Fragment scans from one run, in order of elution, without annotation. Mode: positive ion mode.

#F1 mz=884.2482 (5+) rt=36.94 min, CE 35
1052.5034 , 100
633.1533 , 88
817.3523 , 27
774.7189 , 18
1051.7249 , 15
1153.6482 , 14
1001.2676 , 13
634.0593 , 11
1089.3402 , 9
944.6984 , 9
1264.7052 , 9
1046.2902 , 8
943.8491 , 8
1323.5085 , 8
957.6338 , 8
915.7656 , 7
1073.8879 , 7
623.7907 , 6

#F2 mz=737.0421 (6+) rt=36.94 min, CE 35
774.6864 , 100
957.8337 , 70
516.8541 , 66
718.6603 , 64
633.1080 , 33
934.1309 , 29
700.8752 , 23
951.7791 , 14
874.3672 , 12
817.2896 , 12
883.0332 , 11
1982.8307 , 10
1957.3336 , 9
958.7002 , 9
1074.0184 , 9
690.4980 , 9
846.0939 , 8
775.6945 , 7

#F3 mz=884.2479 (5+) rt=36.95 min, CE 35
1052.6178 , 100
633.1448 , 95
817.5416 , 21
1051.9373 , 21
1974.6292 , 14
1153.5874 , 14
634.0994 , 13
774.5878 , 13
1323.5680 , 12
1046.4567 , 9
944.2263 , 9
1074.1993 , 9
1001.0176 , 8
1264.6565 , 8
1154.6680 , 8
1265.7369 , 7
980.5391 , 7
1001.8111 , 7

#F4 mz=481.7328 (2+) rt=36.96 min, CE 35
746.4619 , 100
774.4260 , 44
472.7660 , 39
831.4357 , 32
747.5452 , 26
217.0038 , 21
458.7296 , 20
463.8493 , 17
775.3874 , 12
756.4564 , 11
189.0566 , 11
832.4975 , 11
473.4072 , 10
576.3328 , 10
524.4092 , 9
407.4830 , 8
459.4344 , 6
439.2459 , 5

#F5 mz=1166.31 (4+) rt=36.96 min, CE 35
1359.6073 , 100
1237.8795 , 73
1305.4768 , 58
1456.6073 , 57
1092.7310 , 53
1402.6449 , 33
1306.1920 , 16
1019.9788 , 12
979.3511 , 10
1188.8397 , 10
1310.6318 , 9
1256.5203 , 9
1407.5471 , 7
860.4371 , 7
1455.8673 , 5
798.3019 , 4
1358.9462 , 4
1277.3073 , 4

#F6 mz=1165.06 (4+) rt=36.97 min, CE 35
1954.2843 , 100
1957.0604 , 21
1997.6151 , 13
1981.3668 , 12
1752.6229 , 11
1992.3781 , 11
1923.9008 , 10
1978.2152 , 8
1967.5480 , 6
1961.7789 , 6
1968.7999 , 6
1940.5662 , 5
1964.1447 , 5
1969.6666 , 5
1990.4240 , 4
1941.3239 , 4
1987.4894 , 4
1909.1832 , 4

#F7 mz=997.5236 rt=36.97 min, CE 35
865.4678 , 100
569.3823 , 47
656.4224 , 34
847.5554 , 23
979.4825 , 10
785.4867 , 9
524.3837 , 8
980.5688 , 8
552.4100 , 8
752.4790 , 6
734.4371 , 4
635.3196 , 4
760.3557 , 3
437.1984 , 2
639.4169 , 2
964.3384 , 2
835.1761 , 2
653.4927 , 2

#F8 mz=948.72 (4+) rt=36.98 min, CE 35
887.2308 , 100
1182.3191 , 93
1215.3599 , 82
911.7172 , 35
1132.5386 , 14
924.0283 , 14
1913.7240 , 13
1955.4379 , 13
1159.0649 , 11
1015.9405 , 9
798.1313 , 8
1990.7211 , 8
1926.8256 , 8
1931.4010 , 8
1110.2532 , 8
1992.4377 , 7
783.1622 , 7
886.5773 , 7

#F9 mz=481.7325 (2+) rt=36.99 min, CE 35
746.4442 , 100
472.9838 , 51
774.4063 , 49
831.4213 , 37
458.9494 , 35
747.5148 , 34
463.9902 , 23
216.9410 , 21
189.0466 , 16
576.3630 , 15
756.4886 , 11
373.8519 , 11
775.4186 , 11
524.3566 , 10
832.4858 , 10
449.9454 , 6
455.1322 , 6
813.4158 , 5

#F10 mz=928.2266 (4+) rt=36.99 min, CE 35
860.4235 , 100
1188.7324 , 41
1155.6379 , 36
891.7427 , 26
1132.5214 , 25
1971.0978 , 21
866.9604 , 15
989.2154 , 15
798.2716 , 13
887.1950 , 12
769.3505 , 12
745.5923 , 10
1998.9594 , 10
746.2047 , 8
955.4539 , 6
817.3915 , 6
1131.8945 , 5
1960.3243 , 5

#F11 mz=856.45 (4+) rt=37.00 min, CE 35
643.3842 , 100
1967.9866 , 14
709.4341 , 14
610.4260 , 11
988.9537 , 8
1092.6538 , 5
496.3332 , 4
692.4059 , 4
838.2724 , 4
745.5159 , 4
815.1585 , 4
1952.9666 , 4
798.1604 , 3
747.6776 , 3
769.1639 , 3
397.2853 , 3
593.3935 , 2
1985.3348 , 2

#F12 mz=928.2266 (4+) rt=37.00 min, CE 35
860.2890 , 100
1155.5093 , 46
1188.5181 , 32
891.6592 , 29
1928.1022 , 15
1132.6934 , 15
1131.9919 , 14
798.1589 , 13
745.6253 , 12
866.8718 , 10
769.2324 , 10
886.9724 , 10
1938.4349 , 9
989.1638 , 7
955.3564 , 7
862.2166 , 6
739.7633 , 6
817.3776 , 5

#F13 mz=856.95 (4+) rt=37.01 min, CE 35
643.3854 , 100
989.1788 , 37
1092.9043 , 28
815.4244 , 23
709.4221 , 19
798.2757 , 16
745.6263 , 14
610.3345 , 12
1055.0969 , 10
1951.8020 , 10
769.6970 , 10
983.2774 , 9
1049.1060 , 8
845.4399 , 7
810.8514 , 7
819.8731 , 6
1897.9852 , 6
817.2908 , 5

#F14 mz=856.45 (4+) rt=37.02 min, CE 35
643.3954 , 100
709.4390 , 20
610.4429 , 11
692.4948 , 7
1092.6272 , 6
496.3231 , 5
988.8755 , 5
982.9462 , 4
798.1577 , 4
593.3820 , 4
397.3402 , 4
1993.1360 , 3
745.5445 , 3
838.4980 , 3
747.3199 , 3
747.9426 , 3
815.2590 , 2
1054.9210 , 2

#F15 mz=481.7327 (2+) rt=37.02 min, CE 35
746.4418 , 100
774.3922 , 40
472.8148 , 37
747.4563 , 35
831.4144 , 34
458.7911 , 27
217.0408 , 25
463.7872 , 18
189.1498 , 14
775.4613 , 14
832.3826 , 10
524.3378 , 10
576.3792 , 10
756.5540 , 9
473.4811 , 8
464.4217 , 8
459.4336 , 6
407.4935 , 6

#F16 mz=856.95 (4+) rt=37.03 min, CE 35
643.3725 , 100
989.1277 , 32
1092.8838 , 26
815.4958 , 23
709.4084 , 21
745.6558 , 19
798.3155 , 16
1055.2012 , 13
610.4460 , 12
983.1731 , 9
769.3503 , 9
810.8593 , 8
1938.7501 , 7
692.3901 , 6
817.3534 , 6
1049.0902 , 5
838.3006 , 5
845.5556 , 5

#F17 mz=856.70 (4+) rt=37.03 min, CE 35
643.3957 , 100
709.3919 , 21
989.1021 , 20
1954.5316 , 19
1092.8365 , 17
610.3954 , 13
798.3203 , 11
815.3741 , 11
745.5906 , 10
811.0179 , 7
1055.1658 , 6
769.4359 , 6
1048.9854 , 6
496.3356 , 6
692.3401 , 5
817.3443 , 4
819.8304 , 4
982.9117 , 4

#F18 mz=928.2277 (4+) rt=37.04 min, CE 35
860.4025 , 100
1155.5831 , 52
1188.6697 , 50
1132.5674 , 22
891.8458 , 21
769.4138 , 21
866.9227 , 18
798.2676 , 16
887.2888 , 12
862.5858 , 12
745.5560 , 11
989.2920 , 10
1131.7993 , 9
955.5524 , 9
1997.1300 , 8
746.2516 , 6
1290.1815 , 6
817.1125 , 6

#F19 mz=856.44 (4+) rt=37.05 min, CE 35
643.4781 , 100
709.4049 , 19
610.4517 , 10
496.3550 , 6
988.9521 , 6
692.4490 , 6
1092.7268 , 6
747.4982 , 3
1993.3914 , 3
838.3450 , 3
1997.6370 , 3
397.2049 , 3
745.4803 , 2
798.2832 , 2
815.1585 , 2
593.3138 , 2
1054.9807 , 2
1929.4645 , 2

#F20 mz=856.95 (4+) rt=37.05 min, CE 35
643.3558 , 100
989.1665 , 39
1092.7441 , 21
798.3785 , 18
709.4475 , 17
745.6513 , 16
815.4640 , 16
610.3859 , 13
769.3144 , 10
1055.3574 , 10
983.3061 , 9
1917.4994 , 8
810.9211 , 8
817.4344 , 6
1093.3729 , 6
845.4737 , 6
1985.3855 , 5
739.6270 , 5

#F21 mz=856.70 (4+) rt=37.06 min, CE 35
643.3951 , 100
1092.7913 , 21
709.3806 , 21
989.0666 , 17
745.6605 , 12
815.3391 , 11
610.3536 , 10
692.3135 , 7
1049.0441 , 7
769.3826 , 7
1972.3357 , 7
798.3469 , 6
810.8719 , 6
496.3840 , 5
1055.1539 , 4
593.3682 , 4
817.3094 , 3
1950.8588 , 3

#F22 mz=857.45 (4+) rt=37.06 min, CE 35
643.3959 , 100
1093.1201 , 41
815.5449 , 36
644.4813 , 25
989.0424 , 23
989.6682 , 22
745.7062 , 21
798.3836 , 20
709.4617 , 18
769.4024 , 13
610.3881 , 12
1055.3121 , 12
1989.1520 , 10
817.5146 , 9
983.2336 , 9
710.4135 , 7
811.4174 , 6
845.4721 , 6

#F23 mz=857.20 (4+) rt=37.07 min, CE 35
643.3730 , 100
1092.9999 , 25
989.0862 , 24
798.3953 , 20
709.4316 , 18
815.8633 , 17
745.7258 , 16
815.2422 , 13
989.7385 , 12
644.4556 , 12
769.3936 , 12
983.4302 , 10
610.4050 , 9
817.3658 , 8
692.2624 , 7
811.0778 , 7
1049.5107 , 7
845.5136 , 6

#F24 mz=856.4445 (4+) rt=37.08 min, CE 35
643.4001 , 100
709.4434 , 20
989.0613 , 17
1092.7532 , 12
610.4957 , 11
745.5497 , 9
798.2280 , 8
692.3292 , 6
1920.1259 , 6
815.3263 , 6
982.9979 , 5
1055.0283 , 5
769.3474 , 5
496.3814 , 5
1964.6095 , 4
817.2757 , 4
397.2609 , 4
593.3830 , 4

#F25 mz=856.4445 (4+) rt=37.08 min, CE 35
643.3715 , 100
989.4228 , 38
1093.1348 , 35
815.5435 , 30
644.4695 , 23
709.4537 , 19
798.5430 , 15
769.4198 , 12
745.6591 , 12
610.3000 , 11
1055.5881 , 9
983.2393 , 7
1969.8103 , 7
692.3129 , 7
746.2902 , 7
810.9670 , 6
1992.6169 , 6
817.8173 , 6

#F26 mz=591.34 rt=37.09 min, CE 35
573.3170 , 100
460.1798 , 59
442.2483 , 47
359.1468 , 23
424.1704 , 18
555.3563 , 15
537.3166 , 6
288.0461 , 5
403.3098 , 5
341.1760 , 4
385.2472 , 4
270.1532 , 4
304.1298 , 3
519.3978 , 3
406.1818 , 2
432.2275 , 2
545.4884 , 1
331.1653 , 1

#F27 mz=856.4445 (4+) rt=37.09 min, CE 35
643.3863 , 100
989.3660 , 29
1093.3350 , 27
709.4749 , 20
815.5645 , 18
644.4271 , 14
769.4851 , 12
610.3494 , 11
798.3229 , 11
1983.5594 , 10
745.6345 , 10
983.1474 , 9
1055.2609 , 8
817.4778 , 6
1857.5326 , 6
820.1874 , 5
845.4169 , 5
1049.4622 , 5

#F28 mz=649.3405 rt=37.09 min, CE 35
516.2979 , 100
631.4395 , 95
498.2926 , 84
397.2062 , 48
480.2580 , 41
415.1694 , 35
284.1734 , 18
449.1977 , 14
431.3222 , 8
302.2650 , 7
462.2616 , 6
470.2937 , 6
369.2421 , 5
488.3755 , 4
348.1993 , 4
613.2143 , 4
387.1317 , 3
215.2078 , 2

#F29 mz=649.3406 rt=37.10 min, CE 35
516.2264 , 100
631.3723 , 96
498.3068 , 85
397.1514 , 57
415.1639 , 42
480.2234 , 39
449.2878 , 19
284.1133 , 16
431.3033 , 9
488.4290 , 9
302.1598 , 7
348.1996 , 6
369.1617 , 5
613.3547 , 5
387.2434 , 5
462.1859 , 4
470.2370 , 3
352.3796 , 3

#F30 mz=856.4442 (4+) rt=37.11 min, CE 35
643.3894 , 100
989.3268 , 36
644.3749 , 28
1092.9741 , 23
815.6279 , 19
709.3895 , 19
798.5578 , 15
745.7389 , 13
769.2888 , 12
811.0310 , 10
983.2927 , 10
1055.4257 , 9
610.4351 , 9
1995.9796 , 8
1994.0691 , 7
820.1385 , 6
710.4603 , 6
1965.4061 , 6

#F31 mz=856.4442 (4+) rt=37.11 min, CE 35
643.3865 , 100
989.3374 , 25
1093.0867 , 21
1982.9379 , 21
709.4337 , 19
815.4514 , 16
644.4615 , 15
1999.0736 , 14
610.3674 , 11
1988.3180 , 9
798.3687 , 7
746.0656 , 7
1055.1255 , 7
1990.1785 , 7
769.7467 , 6
745.4549 , 6
983.2884 , 6
1927.0287 , 5

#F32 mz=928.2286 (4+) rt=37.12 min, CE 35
860.4539 , 100
1155.6221 , 47
1188.7128 , 35
1132.4495 , 28
891.6874 , 24
798.2863 , 14
866.8856 , 13
769.2921 , 13
989.2324 , 12
1856.5568 , 11
887.2896 , 10
817.4294 , 8
745.6479 , 8
1976.2229 , 7
1290.0912 , 7
955.6231 , 7
1133.5773 , 7
746.4196 , 6

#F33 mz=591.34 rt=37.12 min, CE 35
573.3455 , 100
460.2996 , 61
442.1556 , 51
359.2121 , 21
555.3181 , 16
424.2274 , 14
403.2644 , 7
537.2719 , 5
288.1481 , 5
304.2078 , 5
551.9614 , 4
385.2362 , 3
406.0845 , 3
341.2125 , 3
270.0640 , 3
432.2551 , 2
407.2728 , 2
286.1700 , 2

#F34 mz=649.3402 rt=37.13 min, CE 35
631.3672 , 100
516.3332 , 98
498.2306 , 75
397.2366 , 51
480.2347 , 41
415.1102 , 38
284.1896 , 16
449.2576 , 15
431.3810 , 10
302.2438 , 9
488.3193 , 8
348.2252 , 7
369.0305 , 6
613.2720 , 5
387.2349 , 5
462.1829 , 5
470.2739 , 4
352.2996 , 4

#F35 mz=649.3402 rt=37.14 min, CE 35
516.2423 , 100
632.4045 , 74
631.3949 , 71
517.4005 , 71
498.2479 , 69
397.1767 , 65
499.3603 , 63
415.1285 , 37
398.2816 , 33
481.3448 , 29
480.2201 , 27
416.2083 , 24
284.1372 , 22
449.2568 , 18
302.2010 , 10
431.2697 , 9
450.2004 , 9
348.2151 , 8

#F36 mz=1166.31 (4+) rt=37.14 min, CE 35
1359.5612 , 100
1305.5852 , 74
1237.9010 , 74
1092.7701 , 58
1456.5939 , 52
1402.5933 , 33
1990.1923 , 20
1019.8844 , 13
1256.4060 , 11
979.4637 , 10
1407.6569 , 10
860.7408 , 9
1310.3978 , 8
1052.1812 , 7
1374.6195 , 6
1188.7050 , 6
942.4965 , 4
1237.2578 , 4

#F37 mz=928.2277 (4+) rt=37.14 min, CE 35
860.3062 , 100
1188.5081 , 44
1155.4769 , 38
891.6201 , 30
1131.9575 , 23
1976.4559 , 20
769.3483 , 19
887.2465 , 17
989.2869 , 15
862.1050 , 14
1970.2916 , 14
1132.6344 , 14
866.7704 , 13
745.5204 , 13
798.1970 , 12
1977.4725 , 10
817.2925 , 8
1979.3934 , 7

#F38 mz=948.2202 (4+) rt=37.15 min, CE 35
887.0066 , 100
1182.3195 , 81
1215.2644 , 51
911.7259 , 32
1158.7256 , 22
1215.8732 , 18
923.8008 , 16
798.2195 , 12
1991.4115 , 12
1975.4016 , 11
869.3708 , 9
1998.4207 , 9
1132.6130 , 9
887.7780 , 9
860.4879 , 9
907.3632 , 8
883.7331 , 8
854.5641 , 7

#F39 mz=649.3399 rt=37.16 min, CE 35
516.2219 , 100
631.3868 , 84
498.2384 , 79
632.3732 , 68
397.2070 , 62
517.2328 , 53
499.2358 , 51
415.1716 , 48
480.2458 , 34
398.2112 , 27
481.2350 , 23
449.2300 , 19
416.1816 , 18
284.1238 , 16
348.1858 , 10
302.1768 , 9
431.2912 , 9
488.2770 , 8

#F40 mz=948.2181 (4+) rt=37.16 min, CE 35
887.1207 , 100
1215.3574 , 81
1182.3206 , 79
911.7458 , 32
1158.8149 , 17
798.2271 , 13
860.2907 , 11
923.9811 , 11
882.5770 , 10
907.2787 , 9
1132.5276 , 9
1159.5670 , 7
1330.2823 , 6
1176.5857 , 6
864.7045 , 6
1015.7073 , 6
854.4625 , 5
1209.5840 , 5

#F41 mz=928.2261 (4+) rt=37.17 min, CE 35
860.2914 , 100
1155.5317 , 58
1188.4845 , 44
1132.4893 , 24
891.6240 , 22
798.1994 , 20
1984.2850 , 20
989.1075 , 20
745.6468 , 19
866.8590 , 17
887.1988 , 16
1131.8384 , 11
769.2902 , 10
817.2870 , 9
985.4634 , 8
1149.5867 , 8
1923.0720 , 7
1926.6876 , 7

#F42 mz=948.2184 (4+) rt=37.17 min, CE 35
886.9639 , 100
1182.1326 , 98
1215.2819 , 94
1967.4211 , 70
1993.5001 , 60
911.6555 , 43
1960.8087 , 36
1924.0066 , 25
924.0180 , 20
1158.7241 , 20
1927.7878 , 17
798.2360 , 17
1974.3313 , 15
1132.4950 , 14
1956.6117 , 13
1946.3796 , 12
1952.9476 , 10
1176.1605 , 10

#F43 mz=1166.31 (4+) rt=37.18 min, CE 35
1359.6670 , 100
1305.5802 , 87
1237.8062 , 69
1456.5988 , 61
1092.6948 , 50
1402.5641 , 34
1916.2616 , 16
1019.9124 , 13
1966.5427 , 11
1407.5760 , 10
1304.9077 , 9
979.4698 , 9
1982.0149 , 7
1310.5474 , 6
942.4556 , 6
1995.7201 , 6
1188.8618 , 6
1223.4784 , 6

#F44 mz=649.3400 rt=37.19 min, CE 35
516.2531 , 100
631.3766 , 86
498.2863 , 77
397.1931 , 55
415.1854 , 40
480.2563 , 34
632.3481 , 28
517.2762 , 22
499.3171 , 19
449.1948 , 16
284.1857 , 16
398.1868 , 12
481.3063 , 9
431.2947 , 8
416.2776 , 8
302.1964 , 7
488.3339 , 6
348.3228 , 6

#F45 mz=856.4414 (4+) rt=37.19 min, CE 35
644.4333 , 100
643.5926 , 47
645.4505 , 26
710.4306 , 23
611.3926 , 14
693.3822 , 7
990.4312 , 6
711.3646 , 6
1093.9409 , 5
610.3741 , 5
497.3574 , 5
709.3475 , 5
816.3665 , 5
1094.5667 , 4
496.3223 , 3
612.4070 , 3
839.4106 , 3
770.3077 , 3

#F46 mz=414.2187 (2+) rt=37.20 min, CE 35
533.3661 , 100
405.3480 , 82
295.0638 , 37
267.2390 , 22
738.4288 , 17
711.4805 , 14
534.4069 , 10
369.8252 , 9
356.0089 , 9
625.3192 , 5
680.4490 , 4
739.5776 , 4
712.4941 , 4
296.1193 , 3
446.2818 , 2
444.3479 , 2
681.5252 , 2
331.2872 , 2

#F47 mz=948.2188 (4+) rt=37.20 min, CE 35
1182.2568 , 100
886.9932 , 97
1988.5378 , 90
1215.1373 , 81
911.7087 , 36
1158.6594 , 19
798.3049 , 18
923.9606 , 17
907.1490 , 16
1996.6464 , 15
1132.7015 , 14
860.3683 , 12
882.3776 , 9
904.7186 , 9
1329.9612 , 8
782.3222 , 8
745.5197 , 7
1961.2372 , 7

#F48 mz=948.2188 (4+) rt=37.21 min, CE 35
887.1483 , 100
1182.4900 , 84
1215.5085 , 82
911.7771 , 38
1974.7727 , 26
924.2514 , 18
1159.1042 , 12
798.1730 , 12
1132.5488 , 9
1916.4094 , 8
1015.7629 , 7
1181.8242 , 7
1972.5461 , 6
1920.3409 , 6
745.7759 , 6
769.3060 , 5
1176.3392 , 5
1158.3625 , 5

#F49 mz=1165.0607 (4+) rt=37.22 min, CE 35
1359.1753 , 100
1092.2957 , 83
1237.5027 , 78
1305.1680 , 78
1456.1449 , 49
1402.1410 , 30
1948.9563 , 30
1962.4352 , 16
1188.4858 , 14
1333.8948 , 14
1871.1290 , 14
979.0194 , 14
1310.0714 , 14
1932.5057 , 12
1984.0837 , 12
1960.1427 , 10
1019.6541 , 9
1988.8835 , 9

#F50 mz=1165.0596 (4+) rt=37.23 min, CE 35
1359.3358 , 100
1305.3120 , 78
1237.5615 , 72
1092.5576 , 63
1456.3101 , 52
1402.3065 , 23
1970.9613 , 22
1989.4949 , 13
860.3529 , 11
1310.2312 , 10
1019.6620 , 10
979.3175 , 9
1992.7191 , 7
1951.4758 , 6
1407.2920 , 6
1256.2485 , 4
1051.7490 , 4
1988.5183 , 4

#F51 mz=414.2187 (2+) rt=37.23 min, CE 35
533.3146 , 100
405.2724 , 79
295.0794 , 40
267.1033 , 20
738.3749 , 19
711.4927 , 18
405.9183 , 10
355.8955 , 8
712.5101 , 7
534.3961 , 6
369.7294 , 6
680.3669 , 4
625.3642 , 3
382.1828 , 2
444.4883 , 2
360.7129 , 2
446.3604 , 2
515.4120 , 2

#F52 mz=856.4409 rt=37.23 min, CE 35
644.4228 , 100
643.3768 , 32
645.4410 , 23
710.4368 , 19
611.3817 , 12
709.5027 , 5
711.4311 , 5
693.4430 , 5
497.3324 , 4
816.3093 , 4
610.4067 , 4
612.4604 , 3
594.3878 , 3
398.3448 , 2
496.3198 , 2
694.4552 , 2
692.6567 , 2
397.2754 , 2

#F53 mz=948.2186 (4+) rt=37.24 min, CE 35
1182.1818 , 100
1215.2261 , 92
886.9630 , 91
1982.9939 , 45
1993.9054 , 41
1996.1752 , 39
1954.8440 , 31
1980.3248 , 30
911.5884 , 23
1884.7672 , 20
1922.5099 , 18
1132.4327 , 15
1981.3246 , 13
1976.1639 , 13
1158.4784 , 12
798.1583 , 11
860.4031 , 11
882.6039 , 11

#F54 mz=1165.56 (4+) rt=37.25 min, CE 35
1359.1527 , 100
1305.1591 , 85
1092.2986 , 80
1237.4812 , 71
1456.2233 , 59
1968.9474 , 44
1987.9752 , 26
1402.1985 , 20
1993.6619 , 18
1972.5673 , 18
1924.1805 , 16
1333.8679 , 15
1982.6212 , 12
1938.6838 , 12
1871.5579 , 10
1985.8700 , 9
1960.6180 , 9
1310.3402 , 9

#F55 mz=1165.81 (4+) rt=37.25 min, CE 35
1359.3367 , 100
1305.3359 , 98
1092.5256 , 79
1237.6018 , 74
1456.3695 , 59
1402.3040 , 28
1985.7009 , 10
1997.7867 , 10
1310.2640 , 10
979.2925 , 9
1407.2965 , 9
1188.5361 , 9
798.2379 , 8
860.4513 , 7
1943.6405 , 7
1980.2836 , 7
1374.3463 , 7
1256.3513 , 7

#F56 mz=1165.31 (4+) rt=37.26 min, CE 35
1961.0709 , 100
1997.8575 , 71
1991.2013 , 65
1947.7947 , 50
1975.3531 , 45
1359.0231 , 42
1981.4366 , 40
1455.7891 , 37
1951.5370 , 34
1990.3812 , 29
1092.4752 , 26
1913.7850 , 21
1995.4329 , 21
1305.1290 , 19
1878.3021 , 18
1999.6091 , 15
1402.1920 , 14
1971.1664 , 14

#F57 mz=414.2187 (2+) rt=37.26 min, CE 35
533.3611 , 100
405.3104 , 74
295.0740 , 39
267.1053 , 22
711.4695 , 19
738.4677 , 18
355.9277 , 10
712.5491 , 7
534.3406 , 6
369.8298 , 6
680.4301 , 5
625.2761 , 4
360.6743 , 3
444.3098 , 2
515.4200 , 2
296.0834 , 2
382.1794 , 2
739.4748 , 2

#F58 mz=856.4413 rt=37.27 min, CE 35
644.3925 , 100
645.4037 , 39
643.3925 , 36
710.4080 , 21
711.3996 , 11
611.3890 , 8
610.4512 , 6
693.3525 , 5
497.2453 , 5
612.4262 , 4
709.4479 , 4
694.3805 , 4
398.2869 , 3
594.2818 , 3
496.4279 , 2
816.6357 , 2
818.5698 , 2
397.3140 , 2

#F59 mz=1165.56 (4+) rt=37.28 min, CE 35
1359.1744 , 100
1092.4419 , 82
1305.2212 , 82
1456.2152 , 79
1237.5197 , 58
1402.1395 , 37
1995.1716 , 31
1964.1627 , 22
1926.5785 , 16
1945.8914 , 16
1981.4769 , 14
1857.2816 , 13
1310.1272 , 13
1359.9288 , 13
1993.9138 , 11
860.3651 , 10
1019.6576 , 8
1051.7344 , 8

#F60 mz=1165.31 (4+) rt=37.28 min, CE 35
1359.0590 , 100
1456.0760 , 75
1305.1494 , 72
1092.3032 , 71
1237.3423 , 49
1992.3568 , 47
1333.5785 , 42
1974.0380 , 26
1948.0526 , 24
1999.8119 , 23
1884.4542 , 23
1402.1180 , 21
1334.2059 , 17
1965.8007 , 16
1401.2794 , 16
1971.7037 , 15
1994.2650 , 14
1973.1581 , 14

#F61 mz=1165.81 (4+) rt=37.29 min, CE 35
1359.2827 , 100
1305.2915 , 77
1237.5992 , 70
1092.4622 , 66
1456.2960 , 61
1402.3459 , 33
1954.7169 , 29
1934.4656 , 16
1019.5771 , 13
1334.2543 , 11
1353.4095 , 10
979.1379 , 9
1093.4846 , 7
1407.2660 , 7
1277.1394 , 7
1997.9630 , 7
1989.6067 , 7
1051.9485 , 6

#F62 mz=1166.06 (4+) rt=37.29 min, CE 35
1359.4091 , 100
1305.4272 , 75
1237.7483 , 58
1092.7942 , 50
1456.5157 , 44
1402.4042 , 25
1019.8945 , 9
979.3531 , 8
1310.3296 , 8
798.0374 , 5
1256.5259 , 5
1978.3566 , 5
1334.5153 , 5
860.5151 , 5
1188.7002 , 4
1306.4133 , 4
1092.1829 , 4
1957.2601 , 3

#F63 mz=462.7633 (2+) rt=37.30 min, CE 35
743.4979 , 100
520.3398 , 90
405.3300 , 82
372.2592 , 17
615.4003 , 14
182.1037 , 14
310.1439 , 8
453.7786 , 6
503.3012 , 3
633.4449 , 3
292.1257 , 3
502.3395 , 2
165.0694 , 2
293.2262 , 1
308.0634 , 1

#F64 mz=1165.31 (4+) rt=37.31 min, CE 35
1995.2821 , 100
1359.0764 , 97
1958.0826 , 95
1977.5240 , 80
1999.7587 , 72
1455.1805 , 63
1092.2290 , 62
1305.1951 , 58
1237.2423 , 53
1456.0526 , 49
1952.6124 , 47
1401.9520 , 42
1976.0948 , 38
1955.0148 , 36
1132.2745 , 35
1927.6814 , 29
1976.7904 , 29
1965.7936 , 25

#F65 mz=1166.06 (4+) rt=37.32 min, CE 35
1359.5135 , 100
1305.4043 , 81
1456.4631 , 73
1237.7297 , 69
1092.6160 , 60
1402.3446 , 30
1898.2328 , 13
1019.8062 , 13
1358.8905 , 11
979.1918 , 10
1945.1583 , 9
1360.3759 , 8
860.4340 , 7
1310.3536 , 6
1052.2449 , 6
798.2299 , 6
1256.6892 , 6
1407.4459 , 6

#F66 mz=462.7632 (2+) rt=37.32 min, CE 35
743.4558 , 100
520.3934 , 90
405.2495 , 79
372.3072 , 21
615.5522 , 19
182.0354 , 12
453.8081 , 7
310.2543 , 7
292.2883 , 5
633.4526 , 3
164.9939 , 2
387.4393 , 2
293.1366 , 2
502.3369 , 2
308.0388 , 1
503.4401 , 1
339.2992 , 1

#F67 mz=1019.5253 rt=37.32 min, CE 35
854.3232 , 100
836.3596 , 48
872.3728 , 41
1001.4473 , 13
759.3822 , 9
723.3894 , 7
741.3248 , 7
983.5581 , 5
658.2027 , 4
682.2260 , 4
818.4569 , 4
755.4779 , 4
587.4342 , 3
569.2665 , 3
783.3051 , 3
622.3519 , 3
684.5267 , 2
640.2622 , 2

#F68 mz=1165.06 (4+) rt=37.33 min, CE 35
1982.7411 , 100
1960.4354 , 31
1961.5016 , 23
1958.8245 , 19
1333.8743 , 14
1985.8793 , 12
1981.7405 , 12
1855.6080 , 11
1988.5548 , 10
1998.6711 , 10
1455.4371 , 8
1967.8611 , 7
1979.1881 , 7
1927.8051 , 7
1991.7987 , 7
1333.2318 , 6
1972.8563 , 6
1401.1516 , 5

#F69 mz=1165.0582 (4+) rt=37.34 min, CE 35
1359.4871 , 100
1305.5044 , 78
1237.6996 , 68
1092.6326 , 53
1456.4518 , 49
1402.3328 , 25
1969.5729 , 12
1019.7688 , 8
979.2980 , 8
860.4004 , 8
1310.2834 , 6
798.1764 , 6
1291.4978 , 6
1052.1461 , 5
1407.2106 , 5
1256.2938 , 5
1978.9226 , 4
1926.1584 , 4

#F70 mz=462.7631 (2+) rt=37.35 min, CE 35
520.3968 , 100
743.4585 , 100
405.2734 , 78
372.2011 , 19
615.5031 , 16
182.0688 , 15
310.1648 , 8
453.7808 , 6
292.2508 , 3
387.2970 , 2
165.0498 , 2
633.4481 , 2
293.1825 , 2
502.2829 , 2
439.9044 , 2
339.4470 , 2
503.3681 , 1
445.3267 , 1

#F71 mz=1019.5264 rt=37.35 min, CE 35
854.4250 , 100
836.3914 , 49
872.4491 , 39
1001.4246 , 14
759.4076 , 9
818.3638 , 6
723.3168 , 5
741.4014 , 5
773.6531 , 4
725.3271 , 3
765.1641 , 3
587.3701 , 3
666.3448 , 3
960.7048 , 3
555.0916 , 2
569.2075 , 2
982.1129 , 2
983.3164 , 2

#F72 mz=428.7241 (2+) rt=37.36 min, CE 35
709.4189 , 100
643.3699 , 49
610.3795 , 21
497.2834 , 13
148.0945 , 11
214.0554 , 9
395.4038 , 9
360.2396 , 7
247.0586 , 6
692.4279 , 5
186.1194 , 4
479.3754 , 4
355.2499 , 4
528.4363 , 3
625.4162 , 2
169.0711 , 2
389.7254 , 2
394.5244 , 1

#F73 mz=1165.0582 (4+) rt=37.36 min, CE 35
1333.6211 , 100
1937.1405 , 68
1973.8177 , 67
1988.7590 , 62
1401.2120 , 49
1455.2972 , 39
1999.2531 , 37
1975.2117 , 31
1903.2424 , 30
1967.6213 , 24
1051.2330 , 22
1132.1816 , 22
1017.1931 , 22
1091.4498 , 21
1981.3240 , 20
1996.0140 , 19
1879.8138 , 18
1986.7496 , 17

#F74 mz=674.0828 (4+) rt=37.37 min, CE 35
649.8787 , 100
639.4914 , 30
645.4722 , 18
606.7552 , 14
625.3454 , 10
620.9125 , 8
909.6406 , 7
827.5975 , 7
747.1371 , 7
847.1087 , 6
790.7667 , 6
1999.0413 , 6
633.3046 , 5
1994.7797 , 4
1978.4008 , 4
709.9868 , 4
779.4136 , 4
596.3362 , 4

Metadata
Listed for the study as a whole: food metagenome, blank sample
Mass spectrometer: LTQ-FT (Thermo Fisher Scientific)
Sample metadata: organism: food metagenome; food: Yogurt
Study: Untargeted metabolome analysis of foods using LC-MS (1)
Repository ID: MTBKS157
